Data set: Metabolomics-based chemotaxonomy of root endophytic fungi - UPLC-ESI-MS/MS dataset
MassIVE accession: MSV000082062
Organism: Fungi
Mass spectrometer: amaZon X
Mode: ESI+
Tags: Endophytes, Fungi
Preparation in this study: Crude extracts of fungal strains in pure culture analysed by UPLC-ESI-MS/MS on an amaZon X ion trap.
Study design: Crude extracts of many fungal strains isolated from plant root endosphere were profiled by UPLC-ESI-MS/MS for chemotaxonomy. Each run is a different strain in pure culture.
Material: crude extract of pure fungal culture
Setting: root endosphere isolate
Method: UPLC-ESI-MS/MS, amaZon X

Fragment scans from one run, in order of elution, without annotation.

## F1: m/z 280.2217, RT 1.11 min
strong (>30%): 180.021
medium (5-30%): 119.999 152.998 182.062 248.111 249.114 252.144 255.908 262.047
weak (<5%): 111.042 121.081 138.017 142.025 147.992 149.021 150.068 154.070 168.020 173.996 176.099 178.069 180.976 204.991 206.097 207.065 219.166 220.048 226.912 230.106 231.076 236.917 260.108 260.785 261.121 264.841 265.909

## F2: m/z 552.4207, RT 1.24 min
strong (>30%): 385.999 387.001 388.011
weak (<5%): 343.995 385.021 388.939 403.969 405.057 446.432 478.191

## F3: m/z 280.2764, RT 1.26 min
strong (>30%): 180.001
medium (5-30%): 152.995 182.060 230.129
weak (<5%): 109.070 120.055 123.065 138.073 145.077 147.952 148.932 149.981 153.981 165.080 165.970 167.064 178.164 179.035 181.064 183.968 204.884 207.060 231.013 249.066 252.125 255.982 261.137 262.043 263.237 265.891 270.009

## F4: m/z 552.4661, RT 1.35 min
strong (>30%): 386.004 386.994 387.970
weak (<5%): 179.959 221.994 234.991 239.931 241.132 242.147 343.961 358.037 389.014 403.860 407.069 408.243 445.135 445.530 445.978 446.535 461.960 477.107 478.059 479.194

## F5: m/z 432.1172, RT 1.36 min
strong (>30%): 266.934 385.995
medium (5-30%): 267.926 387.011 387.953 389.975
weak (<5%): 222.969 238.875 239.937 270.053 285.156 305.851 310.139 334.132 343.944 346.678 348.994 349.867 388.932 389.312 396.000 402.752 403.141 404.001 404.953 405.199 406.137 406.794 408.501 412.054 412.747 413.079 413.873 414.213 421.934 429.268

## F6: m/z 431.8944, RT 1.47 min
strong (>30%): 266.964 310.135 386.003 389.991
medium (5-30%): 264.962 267.967 286.083 313.258 334.144 335.082 350.997 356.175 366.093 383.988 385.104 386.991 388.008 388.745 388.960 393.923 399.962 402.139 403.073 403.482 403.931 404.352 404.693 405.802 407.019 407.862 408.738 410.040 412.083 412.718 415.010 428.908

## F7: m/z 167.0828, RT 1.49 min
strong (>30%): 107.133 123.115 124.053 125.047 132.928 136.929 139.177 146.987
medium (5-30%): 164.834

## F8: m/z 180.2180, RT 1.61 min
strong (>30%): 119.993 138.012 155.955 159.889 160.928 161.834 168.819
medium (5-30%): 149.021 149.866 150.062 153.123 158.930 177.902

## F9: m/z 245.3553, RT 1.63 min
strong (>30%): 120.063 217.063
medium (5-30%): 102.031 111.064 132.959 134.904 145.080 147.075 172.053 172.946 183.050 184.132 186.167 187.036 189.183 203.171 207.991 215.107 215.928 216.121 218.147 225.122 225.818 226.026
weak (<5%): 207.027 209.087

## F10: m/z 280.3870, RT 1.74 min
strong (>30%): 180.024
medium (5-30%): 153.046 182.004 249.113
weak (<5%): 120.116 121.012 122.976 139.091 148.022 149.025 150.094 154.086 162.951 176.016 178.914 180.993 181.144 184.076 192.060 196.059 199.974 225.056 230.166 230.998 238.117 243.201 244.217 248.099 252.165 258.117 261.257 262.079 263.078 264.930 265.873

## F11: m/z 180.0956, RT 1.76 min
strong (>30%): 120.962 147.928 153.023 158.926 159.950 160.894 162.959 177.958
medium (5-30%): 109.084 119.945 121.927 148.959 161.897

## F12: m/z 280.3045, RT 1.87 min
strong (>30%): 180.018
medium (5-30%): 148.001 153.055 182.068
weak (<5%): 109.089 120.007 123.030 124.105 137.041 149.028 150.040 152.043 153.980 164.070 176.055 178.023 179.152 184.046 188.068 192.091 198.142 202.010 204.907 207.937 219.174 230.144 248.086 249.076 252.132 261.122 262.089 263.007 265.010
